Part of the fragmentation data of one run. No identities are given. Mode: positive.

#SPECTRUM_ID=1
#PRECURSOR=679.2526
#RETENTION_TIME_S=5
mz	Relative
337.1036	0.53
338.1068	0.10
339.1107	0.01
365.0418	0.01
365.1348	1.00
366.1375	0.21
367.1463	0.02
373.0773	0.01
391.0816	0.01
485.0748	0.01
//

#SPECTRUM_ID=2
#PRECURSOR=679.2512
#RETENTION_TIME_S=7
mz	Relative
337.1041	0.58
338.1085	0.13
365.0167	0.01
365.1357	1.00
366.1396	0.21
367.1439	0.03
391.0856	0.03
392.0909	0.01
485.0692	0.02
//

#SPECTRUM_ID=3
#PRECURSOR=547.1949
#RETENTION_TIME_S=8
mz	Relative
233.0778	0.12
234.0820	0.02
337.1036	1.00
338.1079	0.20
339.1103	0.03
//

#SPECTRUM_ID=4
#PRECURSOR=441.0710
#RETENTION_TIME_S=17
mz	Relative
80.9491	0.67
82.9454	0.22
96.9227	0.06
126.0537	0.05
135.0022	0.14
158.9666	0.05
165.0030	0.07
177.0007	0.14
183.0099	0.06
189.0049	0.12
195.0100	0.28
196.0132	0.06
203.0524	1.00
204.0538	0.08
207.0119	0.10
213.0221	0.13
225.0310	0.21
233.0770	0.11
245.0523	0.08
261.0099	0.15
261.0537	0.05
261.1092	0.06
263.0018	0.08
263.0620	0.09
264.0747	0.05
337.1046	0.16
365.1046	0.14
439.1407	0.14
//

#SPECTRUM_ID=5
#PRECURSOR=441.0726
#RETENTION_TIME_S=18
mz	Relative
80.9485	0.62
82.9465	0.19
116.9928	0.09
126.0529	0.07
135.0036	0.15
162.0483	0.06
164.9992	0.08
170.9992	0.07
177.0043	0.14
183.0100	0.07
189.0017	0.08
191.0379	0.09
195.0125	0.16
200.0427	0.10
203.0514	1.00
204.0564	0.06
207.0106	0.11
225.0328	0.15
233.0765	0.29
245.0507	0.06
261.0107	0.20
261.1088	0.13
263.0601	0.07
277.0840	0.06
337.1026	0.38
338.1021	0.07
365.1056	0.11
439.1459	0.12
//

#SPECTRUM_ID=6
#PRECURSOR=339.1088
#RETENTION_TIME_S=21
mz	Relative
105.0328	0.21
127.0383	0.03
132.1007	0.06
145.0551	0.04
156.9806	0.09
163.0281	0.06
163.0760	0.09
174.9913	0.09
178.9980	0.08
186.9699	0.03
189.0101	0.03
193.0005	0.07
233.0787	0.34
234.0798	0.05
235.0134	0.03
337.1048	1.00
339.1058	0.04
//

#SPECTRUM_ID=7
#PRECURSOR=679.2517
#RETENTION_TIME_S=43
mz	Relative
337.0290	0.01
337.1039	0.46
338.1048	0.11
365.1354	1.00
366.1381	0.19
367.1434	0.03
//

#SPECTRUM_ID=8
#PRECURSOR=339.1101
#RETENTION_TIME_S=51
mz	Relative
105.0333	0.42
149.0620	0.05
163.0757	0.21
189.0403	0.04
215.0260	0.05
267.0492	0.04
337.1045	1.00
//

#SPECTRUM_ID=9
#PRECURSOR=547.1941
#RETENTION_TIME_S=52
mz	Relative
233.0776	0.14
337.1042	1.00
338.1080	0.22
339.1099	0.03
365.1354	0.02
//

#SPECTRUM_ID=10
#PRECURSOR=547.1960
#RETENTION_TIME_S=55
mz	Relative
233.0776	0.15
234.0811	0.01
285.0669	0.01
337.1050	1.00
338.1065	0.20
339.1115	0.03
365.1407	0.02
407.0556	0.01
//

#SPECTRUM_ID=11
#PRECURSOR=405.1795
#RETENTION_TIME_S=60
mz	Relative
105.0349	0.07
125.0961	0.04
143.1060	0.04
145.0160	0.04
149.0594	0.10
163.0768	0.05
181.0503	0.12
191.0567	0.03
199.0627	0.31
215.0213	0.03
217.0376	0.04
217.0743	1.00
218.0766	0.10
227.0603	0.09
233.0720	0.04
235.0843	0.29
237.0859	0.04
245.0695	0.56
246.0753	0.12
263.0793	0.40
341.1551	0.05
//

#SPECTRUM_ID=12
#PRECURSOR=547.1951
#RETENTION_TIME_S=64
mz	Relative
233.0784	0.16
234.0822	0.02
337.1040	1.00
338.0519	0.01
338.1085	0.19
339.1112	0.02
407.0559	0.03
409.0556	0.01
//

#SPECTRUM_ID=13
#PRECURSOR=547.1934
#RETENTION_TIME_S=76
mz	Relative
105.0361	0.01
233.0793	0.13
234.0832	0.01
285.0674	0.01
337.1049	1.00
338.1077	0.21
339.1125	0.03
407.0561	0.01
//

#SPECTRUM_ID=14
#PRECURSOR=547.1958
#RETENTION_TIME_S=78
mz	Relative
233.0787	0.15
234.0828	0.02
337.1047	1.00
338.1075	0.26
339.1098	0.03
//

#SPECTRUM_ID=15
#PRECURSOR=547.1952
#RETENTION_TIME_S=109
mz	Relative
233.0787	0.13
234.0831	0.03
337.1052	1.00
338.1089	0.20
339.1120	0.03
//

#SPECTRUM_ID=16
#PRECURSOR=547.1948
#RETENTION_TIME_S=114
mz	Relative
233.0787	0.14
234.0787	0.01
337.1058	1.00
338.1085	0.19
339.1086	0.03
513.1447	0.01
//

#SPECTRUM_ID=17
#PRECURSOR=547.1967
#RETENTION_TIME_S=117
mz	Relative
233.0775	0.14
234.0819	0.02
235.0490	0.01
337.0049	0.01
337.1052	1.00
338.1085	0.21
339.1127	0.02
//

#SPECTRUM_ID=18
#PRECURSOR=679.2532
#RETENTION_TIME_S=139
mz	Relative
163.0771	0.01
243.0980	0.01
337.1050	0.50
338.1086	0.09
339.1122	0.02
365.1370	1.00
366.1398	0.24
367.1421	0.03
373.0771	0.01
391.0873	0.02
//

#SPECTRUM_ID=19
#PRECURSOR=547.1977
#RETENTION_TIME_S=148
mz	Relative
233.0779	0.19
234.0802	0.02
337.1051	1.00
338.1084	0.21
339.1116	0.01
365.1375	0.01
//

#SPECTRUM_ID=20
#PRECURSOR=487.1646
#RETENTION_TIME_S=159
mz	Relative
105.0339	0.05
149.0604	0.02
179.0027	0.04
197.0164	0.03
209.0784	0.36
210.0812	0.05
215.0212	0.03
226.0291	0.03
233.0748	0.03
251.1283	0.03
261.0610	0.03
262.0721	0.02
267.0551	0.02
279.0910	0.03
285.0665	0.03
297.1327	0.02
301.0744	1.00
302.0756	0.23
303.0687	0.05
//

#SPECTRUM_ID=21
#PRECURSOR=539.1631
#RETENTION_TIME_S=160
mz	Relative
105.0358	0.05
149.0618	0.06
181.0542	0.05
199.0647	0.12
217.0755	0.22
225.0436	0.21
243.0556	0.61
244.0575	0.10
245.0698	0.05
261.0142	0.04
261.0656	1.00
261.1093	0.33
262.0467	0.05
262.1183	0.04
263.0794	0.04
265.0602	0.04
279.0815	0.07
281.1386	0.07
285.0673	0.04
301.0725	0.10
337.1092	0.24
338.1109	0.06
371.0769	0.04
435.0897	0.04
539.1618	0.55
//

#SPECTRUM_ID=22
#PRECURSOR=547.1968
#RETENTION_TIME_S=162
mz	Relative
163.0746	0.01
233.0787	0.16
234.0806	0.02
267.1600	0.01
307.1154	0.01
337.1062	1.00
338.1109	0.24
339.1121	0.03
365.1323	0.03
//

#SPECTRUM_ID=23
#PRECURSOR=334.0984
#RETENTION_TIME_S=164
mz	Relative
105.0346	0.34
106.0385	0.01
149.0605	1.00
150.0645	0.10
179.0016	0.02
197.0120	0.02
215.0227	0.04
//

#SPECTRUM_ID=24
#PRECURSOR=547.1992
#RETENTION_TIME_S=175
mz	Relative
149.0596	0.02
233.0800	0.14
234.0812	0.02
261.1130	0.01
337.0310	0.02
337.1065	1.00
338.1100	0.22
339.1102	0.03
365.1414	0.01
//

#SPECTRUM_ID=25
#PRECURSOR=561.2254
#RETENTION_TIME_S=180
mz	Relative
213.0440	0.11
231.0100	0.01
231.0545	0.38
232.0586	0.04
249.0657	0.78
250.0685	0.07
267.0746	0.02
305.0899	0.01
337.1059	0.13
338.1079	0.02
387.1346	1.00
388.1379	0.19
389.1421	0.04
405.1455	0.05
527.1629	0.03
//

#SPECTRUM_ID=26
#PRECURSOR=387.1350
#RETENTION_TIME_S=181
mz	Relative
105.0342	0.02
140.0666	0.02
149.0639	0.01
157.0205	0.01
159.0340	0.01
171.0303	0.01
175.0277	0.02
187.0264	0.01
189.0431	0.02
193.0367	0.05
195.0318	0.08
211.0922	0.02
213.0440	0.41
214.0457	0.03
215.0241	0.01
215.0542	0.02
231.0552	1.00
232.0565	0.05
233.0524	0.02
249.0655	0.97
250.0686	0.08
251.0721	0.02
254.0648	0.02
267.0746	0.01
272.0762	0.01
285.0691	0.02
385.2213	0.02
387.1335	0.06
//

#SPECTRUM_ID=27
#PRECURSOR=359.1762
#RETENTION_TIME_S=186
mz	Relative
105.0344	0.60
106.0401	0.05
107.0857	0.04
137.0590	0.06
151.0769	0.10
161.0619	0.07
163.0751	0.82
164.0795	0.08
174.0647	0.04
181.0540	0.05
189.0918	0.07
191.0730	0.04
197.0120	0.06
199.0652	0.27
215.0269	0.04
215.0611	0.13
217.0751	0.79
218.0805	0.11
219.0869	0.05
233.0702	0.24
235.0858	1.00
236.0884	0.12
253.0942	0.10
359.1731	0.06
//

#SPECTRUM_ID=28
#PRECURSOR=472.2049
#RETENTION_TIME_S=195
mz	Relative
149.0618	0.05
158.0840	0.08
181.0538	0.08
197.0104	0.05
215.0244	0.05
231.0876	0.06
233.0791	0.17
247.0879	0.18
249.1144	0.04
251.1352	0.05
261.1169	0.10
262.1129	0.05
265.1403	0.07
275.0811	0.21
293.0950	0.13
390.2156	0.05
408.2359	0.09
454.1961	0.41
455.1988	0.05
456.1812	0.05
472.2076	1.00
//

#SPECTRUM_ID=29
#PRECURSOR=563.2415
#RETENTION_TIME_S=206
mz	Relative
227.0598	0.05
245.0704	0.14
246.0730	0.01
247.0948	0.08
261.0422	0.02
263.0807	0.27
264.0858	0.03
267.1573	0.03
281.0878	0.02
299.0977	0.01
301.0971	0.36
302.1004	0.05
303.1006	0.01
317.0688	0.02
319.1079	1.00
320.1119	0.14
321.1140	0.03
323.0992	0.01
337.1080	0.05
342.1212	0.01
563.2419	0.08
//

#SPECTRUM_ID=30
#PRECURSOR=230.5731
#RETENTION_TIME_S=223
mz	Relative
56.9698	0.02
77.0405	0.10
95.0502	0.11
100.9921	0.03
105.0352	1.00
106.0384	0.08
117.0027	0.04
119.0015	0.03
137.0125	0.02
145.0174	0.04
149.0605	0.41
150.0641	0.06
160.9922	0.18
161.9958	0.01
163.0285	0.06
165.9950	0.02
179.0025	0.43
180.0067	0.04
181.0398	0.05
184.0041	0.02
197.0132	0.64
198.0165	0.05
201.0056	0.01
202.0164	0.01
215.0237	0.99
216.0282	0.10
217.0258	0.02
219.0173	0.02
//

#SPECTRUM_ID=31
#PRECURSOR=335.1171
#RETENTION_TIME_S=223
mz	Relative
77.0409	0.02
95.0505	0.03
105.0348	0.85
106.0382	0.07
119.0024	0.02
145.0182	0.08
149.0608	0.18
150.0641	0.02
160.9922	0.10
163.0287	0.20
179.0027	0.22
180.0061	0.02
181.0391	0.13
197.0131	0.39
198.0165	0.03
207.0553	0.16
215.0240	0.58
216.0268	0.04
225.0655	0.09
230.0716	1.00
231.0735	0.04
232.0679	0.02
233.0343	0.04
249.0448	0.07
267.0557	0.36
268.0591	0.04
285.0662	0.49
286.0700	0.06
//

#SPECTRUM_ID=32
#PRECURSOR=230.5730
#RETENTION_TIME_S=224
mz	Relative
56.9691	0.02
77.0407	0.10
95.0504	0.14
100.9927	0.03
105.0352	0.95
106.0384	0.09
117.0025	0.04
119.0023	0.04
137.0121	0.02
145.0175	0.03
149.0605	0.39
150.0640	0.05
160.9922	0.18
161.9968	0.01
163.0289	0.06
165.9950	0.02
179.0027	0.41
180.0059	0.03
181.0398	0.04
182.9960	0.01
184.0062	0.01
197.0130	0.67
198.0166	0.05
202.0176	0.01
215.0236	1.00
216.0274	0.08
217.0246	0.02
219.0151	0.02
//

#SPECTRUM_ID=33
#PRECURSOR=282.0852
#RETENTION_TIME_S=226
mz	Relative
77.0400	0.05
95.0503	0.12
105.0347	0.78
106.0372	0.07
131.0851	0.05
135.0810	0.05
149.0254	0.08
149.0606	0.35
150.0670	0.06
150.9853	0.05
160.9929	0.20
163.0291	0.06
179.0032	0.38
181.0381	0.11
197.0126	0.52
205.1205	0.05
212.9859	0.05
215.0233	1.00
216.0304	0.07
233.0328	0.06
239.0023	0.04
267.0547	0.11
//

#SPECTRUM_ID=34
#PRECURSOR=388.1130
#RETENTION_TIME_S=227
mz	Relative
77.0417	0.05
95.0516	0.04
105.0345	0.98
105.0710	0.04
106.0377	0.06
149.0608	0.60
150.0645	0.05
160.9922	0.08
163.0279	0.07
179.0022	0.18
181.0472	0.18
186.0906	0.05
197.0128	0.42
198.0159	0.04
215.0239	0.65
230.0718	0.04
233.0346	0.06
241.0422	0.05
247.0913	0.04
249.0461	0.05
259.0515	0.04
267.0556	0.45
268.0599	0.12
282.0850	1.00
283.0912	0.16
285.0651	0.71
286.0694	0.12
371.0811	0.25
//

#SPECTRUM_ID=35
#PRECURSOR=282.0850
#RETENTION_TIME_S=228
mz	Relative
77.0406	0.13
83.0527	0.06
95.0498	0.14
105.0351	1.00
106.0381	0.08
145.0201	0.08
149.0618	0.41
150.9818	0.06
160.0858	0.06
160.9930	0.15
163.0277	0.16
179.0025	0.34
181.0386	0.14
187.1114	0.06
197.0142	0.65
198.0176	0.08
201.0365	0.05
205.1246	0.10
215.0243	1.00
216.0274	0.08
223.1339	0.06
247.0878	0.06
267.0591	0.09
273.1051	0.07
//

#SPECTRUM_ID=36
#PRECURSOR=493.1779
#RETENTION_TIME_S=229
mz	Relative
149.0602	0.05
151.0410	0.13
179.0032	0.08
197.0128	0.20
215.0236	0.20
233.0336	0.04
233.0784	0.05
245.0724	0.10
249.0472	0.06
257.1063	0.04
263.0800	0.14
267.0556	0.27
273.1029	0.04
275.1132	0.04
281.1342	0.05
281.1705	0.04
283.0858	0.29
283.1522	0.07
285.0247	0.06
285.0663	0.40
286.0676	0.05
301.0969	1.00
302.1017	0.14
303.0312	0.23
303.0735	0.04
319.1068	0.34
437.1530	0.05
493.1774	0.04
//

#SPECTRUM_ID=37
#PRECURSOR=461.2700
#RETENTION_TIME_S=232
mz	Relative
89.0615	0.11
105.0344	0.21
133.0871	0.10
149.0580	0.10
163.0770	0.08
177.1105	0.05
178.9992	0.08
197.0123	0.12
215.0250	0.15
233.0788	1.00
234.0808	0.13
249.1107	0.08
249.1474	0.21
263.0838	0.10
267.0551	0.14
268.0593	0.06
271.0862	0.07
285.0685	0.19
287.0784	0.06
289.1001	0.06
//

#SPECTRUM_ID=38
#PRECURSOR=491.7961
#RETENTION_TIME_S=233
mz	Relative
89.0612	0.81
105.0367	0.18
133.0864	0.76
144.0795	0.17
149.0589	0.14
166.0904	0.22
177.1120	0.54
179.0012	0.27
197.0132	0.32
215.0245	0.37
218.0959	0.13
221.1407	0.15
233.0764	0.32
240.1145	0.21
261.1075	0.13
263.0807	0.13
267.0578	0.63
277.1006	0.25
279.1190	0.14
280.0632	0.18
281.1371	0.19
281.1723	0.20
283.0278	0.14
285.0674	1.00
301.0991	0.25
303.0316	0.36
321.1300	0.13
385.0515	0.20
//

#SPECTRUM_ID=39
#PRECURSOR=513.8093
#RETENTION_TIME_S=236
mz	Relative
73.0320	0.14
89.0608	0.38
90.0669	0.11
95.0895	0.16
102.0664	0.12
103.0421	0.18
105.0370	0.26
109.1018	0.12
133.0870	1.00
144.0791	0.21
149.0600	0.13
166.0907	0.19
177.1103	0.17
179.0007	0.19
193.1616	0.11
197.0064	0.11
211.1700	0.13
215.0237	0.22
233.0802	0.37
249.0399	0.11
267.0538	0.14
277.1036	0.21
285.0641	0.23
303.1252	0.21
305.1381	0.56
306.1414	0.17
511.2520	0.11
511.3264	0.12
//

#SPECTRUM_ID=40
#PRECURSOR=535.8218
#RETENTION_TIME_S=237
mz	Relative
89.0611	0.75
102.0692	0.07
105.0345	0.09
124.0829	0.15
133.0867	1.00
134.0889	0.07
144.0786	0.36
166.0906	0.14
177.1132	0.40
181.0497	0.09
188.1016	0.11
197.0146	0.08
215.0238	0.09
221.1370	0.13
230.0716	0.10
233.0684	0.07
240.1170	0.09
262.1281	0.08
267.0539	0.08
277.1060	0.08
283.1772	0.07
284.1389	0.07
285.0639	0.09
325.1299	0.22
326.1256	0.08
337.1093	0.11
347.1734	0.07
513.2796	0.13
//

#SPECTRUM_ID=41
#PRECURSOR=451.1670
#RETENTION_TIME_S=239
mz	Relative
105.0348	0.04
111.0785	0.02
149.0601	0.04
203.0594	0.03
215.0228	0.04
223.0669	0.04
229.0760	0.02
233.0831	0.02
241.0766	0.22
242.0770	0.02
247.0934	0.02
249.1461	0.04
259.0868	0.62
260.0905	0.07
263.1082	0.02
267.0557	0.04
277.0524	0.03
277.0967	1.00
278.1004	0.08
279.1013	0.02
282.0985	0.02
285.0686	0.07
295.1088	0.06
300.1172	0.02
411.1970	0.02
449.2157	0.07
449.2549	0.04
451.1684	0.20
//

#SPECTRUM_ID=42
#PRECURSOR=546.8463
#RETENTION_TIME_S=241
mz	Relative
89.0610	0.04
124.0812	0.01
133.0866	0.04
177.1135	0.02
233.0797	0.14
234.0840	0.02
335.1855	0.01
337.1065	1.00
338.1102	0.18
339.1124	0.04
//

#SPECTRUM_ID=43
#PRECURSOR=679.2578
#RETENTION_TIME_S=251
mz	Relative
89.0625	0.02
133.0867	0.02
163.0761	0.01
177.1110	0.03
243.1002	0.02
287.0612	0.01
337.1067	0.53
337.1991	0.01
338.1112	0.12
339.1122	0.02
363.1847	0.02
365.1380	1.00
365.1970	0.04
366.1417	0.20
367.1445	0.04
367.2129	0.01
369.2294	0.01
373.0804	0.01
391.0885	0.03
467.0665	0.01
485.0724	0.02
677.3606	0.01
//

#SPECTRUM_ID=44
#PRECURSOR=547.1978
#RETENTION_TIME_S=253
mz	Relative
233.0798	0.18
234.0839	0.02
285.0675	0.01
335.1512	0.01
335.1859	0.03
337.1067	1.00
338.1102	0.23
339.1127	0.03
//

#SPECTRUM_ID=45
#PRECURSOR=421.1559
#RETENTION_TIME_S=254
mz	Relative
105.0365	0.06
149.0599	0.10
152.9935	0.07
160.9908	0.06
162.9788	0.05
163.0275	0.05
179.0026	0.23
180.9896	0.12
185.0848	0.06
197.0122	0.49
203.0947	0.09
211.0630	0.10
215.0233	0.49
221.1046	0.25
229.0740	0.39
247.0863	1.00
248.0881	0.12
249.0444	0.06
265.0970	0.40
266.0995	0.05
267.0561	0.28
285.0650	0.49
286.0679	0.05
289.0644	0.05
401.1894	0.07
419.2155	0.11
419.2383	0.12
421.1567	0.47
//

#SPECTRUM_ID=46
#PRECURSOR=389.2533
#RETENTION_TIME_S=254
mz	Relative
105.0346	0.08
137.0971	0.01
149.0610	0.02
155.1055	0.03
163.0758	0.01
191.1046	0.01
197.0150	0.02
215.0227	0.03
215.0693	0.01
217.0834	0.13
229.0728	0.02
233.0778	0.02
235.0916	0.03
247.0792	0.01
267.0569	0.03
282.0844	0.02
285.0641	0.04
361.1983	0.01
387.2310	0.04
389.2531	1.00
//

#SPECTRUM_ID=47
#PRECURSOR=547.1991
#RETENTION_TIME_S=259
mz	Relative
233.0788	0.16
234.0820	0.01
335.1841	0.03
337.1063	1.00
338.1099	0.21
339.1170	0.03
//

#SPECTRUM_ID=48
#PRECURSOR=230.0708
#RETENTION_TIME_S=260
mz	Relative
95.0495	0.18
105.0344	1.00
106.0382	0.08
149.0601	0.55
150.0649	0.09
179.0035	0.12
197.0133	0.30
215.0235	0.37
221.1053	0.07
//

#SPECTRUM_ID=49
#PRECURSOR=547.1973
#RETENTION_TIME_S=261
mz	Relative
89.0596	0.02
233.0798	0.15
234.0801	0.03
335.1836	0.13
336.1866	0.02
337.1065	1.00
338.1090	0.24
339.1142	0.03
//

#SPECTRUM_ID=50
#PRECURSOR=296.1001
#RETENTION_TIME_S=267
mz	Relative
105.0353	0.64
106.0387	0.05
107.0857	0.07
119.0867	0.06
123.0804	0.06
125.0609	0.08
133.0199	0.10
133.0997	0.09
149.0599	0.36
150.0647	0.05
160.9910	0.12
163.0744	0.15
179.0022	0.24
197.0132	0.75
198.0146	0.07
215.0238	1.00
216.0266	0.14
233.0350	0.07
285.0689	0.15
//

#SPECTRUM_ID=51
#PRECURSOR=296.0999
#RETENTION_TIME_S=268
mz	Relative
95.0500	0.05
105.0347	0.29
105.0718	0.06
107.0561	0.04
107.0862	0.04
125.0571	0.08
137.0920	0.05
149.0584	0.23
159.1189	0.05
160.9903	0.14
163.0326	0.05
163.0756	0.07
179.0032	0.29
185.0855	0.04
197.0133	0.43
198.0158	0.04
209.1213	0.04
215.0222	1.00
216.0237	0.05
267.0551	0.04
//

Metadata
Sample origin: Homo sapiens
Instrument: maXis
Preparation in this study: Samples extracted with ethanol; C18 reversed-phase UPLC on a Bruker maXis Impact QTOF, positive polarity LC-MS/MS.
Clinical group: healthy late preterm infant
Method: C18 RP-UPLC maXis Impact positive mode
Material: oral cavity swab
Tags: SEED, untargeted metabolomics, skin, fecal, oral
